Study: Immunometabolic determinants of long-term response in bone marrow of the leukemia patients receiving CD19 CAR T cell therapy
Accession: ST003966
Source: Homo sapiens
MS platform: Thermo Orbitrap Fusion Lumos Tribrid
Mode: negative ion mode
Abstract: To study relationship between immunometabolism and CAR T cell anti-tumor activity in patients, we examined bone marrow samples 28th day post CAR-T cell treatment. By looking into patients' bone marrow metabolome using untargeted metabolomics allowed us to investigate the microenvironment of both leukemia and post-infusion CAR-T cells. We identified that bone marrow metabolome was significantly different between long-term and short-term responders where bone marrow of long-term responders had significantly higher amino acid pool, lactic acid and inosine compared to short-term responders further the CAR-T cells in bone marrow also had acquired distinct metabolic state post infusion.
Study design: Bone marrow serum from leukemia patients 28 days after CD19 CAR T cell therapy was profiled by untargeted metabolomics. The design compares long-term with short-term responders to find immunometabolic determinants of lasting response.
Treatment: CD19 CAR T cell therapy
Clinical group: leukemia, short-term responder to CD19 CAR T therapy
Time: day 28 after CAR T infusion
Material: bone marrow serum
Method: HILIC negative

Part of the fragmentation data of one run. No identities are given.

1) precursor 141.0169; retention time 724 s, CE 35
59.013[100.0]

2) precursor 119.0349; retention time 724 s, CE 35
59.013[100.0]

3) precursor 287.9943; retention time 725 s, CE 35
59.013[100.0]
68.996[3.7]
112.985[4.5]
143.952[2.5]

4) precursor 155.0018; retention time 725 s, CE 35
59.013[100.0]

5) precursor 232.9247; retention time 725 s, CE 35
59.013[100.0]
154.947[7.2]
214.913[3.2]

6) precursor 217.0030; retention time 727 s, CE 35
59.013[100.0]
174.992[4.9]

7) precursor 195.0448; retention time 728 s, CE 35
41.003[4.5]
42.009[3.6]
43.961[3.0]
45.031[7.0]
49.062[3.0]
59.013[44.3]
60.053[18.3]
61.059[12.9]
68.025[4.1]
68.995[100.0]
77.880[3.4]
78.959[5.3]
79.920[2.9]
79.928[2.9]
87.042[11.5]
88.015[25.2]
88.048[32.2]
89.021[58.3]
89.054[13.5]
90.027[9.5]
101.002[14.3]
112.015[22.4]
112.985[28.7]
113.021[42.7]
114.027[36.7]
116.948[3.0]
151.109[3.0]
175.841[3.4]

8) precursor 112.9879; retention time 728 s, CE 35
68.995[100.0]

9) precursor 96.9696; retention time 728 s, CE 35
76.970[9.6]
78.959[100.0]
94.980[2.0]
96.969[6.0]

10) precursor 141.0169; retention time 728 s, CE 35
59.013[100.0]

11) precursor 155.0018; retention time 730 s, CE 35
59.013[100.0]

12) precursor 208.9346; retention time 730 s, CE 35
44.998[6.1]
59.013[22.9]
68.995[100.0]
78.959[4.0]
89.024[3.5]
112.985[23.9]
126.093[2.9]
148.170[3.4]

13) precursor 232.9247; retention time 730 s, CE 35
59.013[100.0]
76.970[3.6]
154.947[10.2]
214.913[5.4]

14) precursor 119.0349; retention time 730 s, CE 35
59.013[100.0]

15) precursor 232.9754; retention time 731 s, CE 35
59.013[100.0]
76.970[2.4]
154.947[9.8]
172.957[3.1]
214.913[6.1]

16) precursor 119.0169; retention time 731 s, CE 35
59.013[100.0]

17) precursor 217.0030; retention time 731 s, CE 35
59.013[100.0]
174.992[4.5]

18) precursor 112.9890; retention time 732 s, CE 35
68.995[100.0]

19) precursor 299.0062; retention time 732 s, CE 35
49.044[3.1]
50.924[2.9]
59.013[100.0]
68.995[7.8]
78.959[7.0]
89.021[37.7]
108.990[3.6]
112.985[9.0]
116.953[3.1]
128.007[4.5]
129.013[3.9]
136.828[3.4]
142.963[3.8]
148.983[7.3]
174.992[17.7]
202.795[3.3]
217.002[30.9]

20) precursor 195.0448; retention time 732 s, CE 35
41.003[2.9]
42.009[6.7]
44.025[5.1]
59.013[40.5]
59.047[5.8]
60.053[15.3]
60.987[3.5]
61.059[11.8]
68.995[100.0]
69.031[3.5]
76.970[3.1]
78.959[4.2]
78.973[3.0]
87.008[3.0]
87.042[6.0]
88.015[26.1]
88.048[33.3]
89.021[58.7]
89.054[14.4]
90.027[9.0]
96.969[3.2]
100.029[2.8]
101.001[11.1]
112.014[23.7]
112.985[22.8]
113.021[52.0]
114.027[34.5]
164.977[3.0]

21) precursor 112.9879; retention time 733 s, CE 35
68.995[100.0]

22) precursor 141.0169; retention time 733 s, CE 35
59.013[100.0]

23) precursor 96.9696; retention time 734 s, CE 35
76.970[10.3]
78.959[100.0]
79.957[2.5]
94.980[3.5]
96.969[5.9]

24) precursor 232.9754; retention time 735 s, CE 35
59.013[100.0]
76.970[3.3]
154.947[11.5]
172.957[3.9]
214.913[7.5]

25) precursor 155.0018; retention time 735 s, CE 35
59.013[100.0]

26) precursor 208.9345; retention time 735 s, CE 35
41.038[2.6]
41.944[3.2]
41.961[2.7]
44.998[6.8]
47.035[2.9]
59.013[25.3]
68.995[100.0]
78.959[3.9]
81.040[2.7]
96.969[4.7]
112.985[25.9]
125.002[3.0]
171.984[3.0]

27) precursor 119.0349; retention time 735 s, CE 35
59.013[100.0]

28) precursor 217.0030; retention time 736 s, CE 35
59.013[100.0]
89.021[2.1]
174.992[4.7]

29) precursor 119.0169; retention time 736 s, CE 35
59.013[100.0]

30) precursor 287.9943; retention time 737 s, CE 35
59.013[100.0]
68.995[7.2]
112.985[8.4]
143.952[4.1]
281.090[2.2]
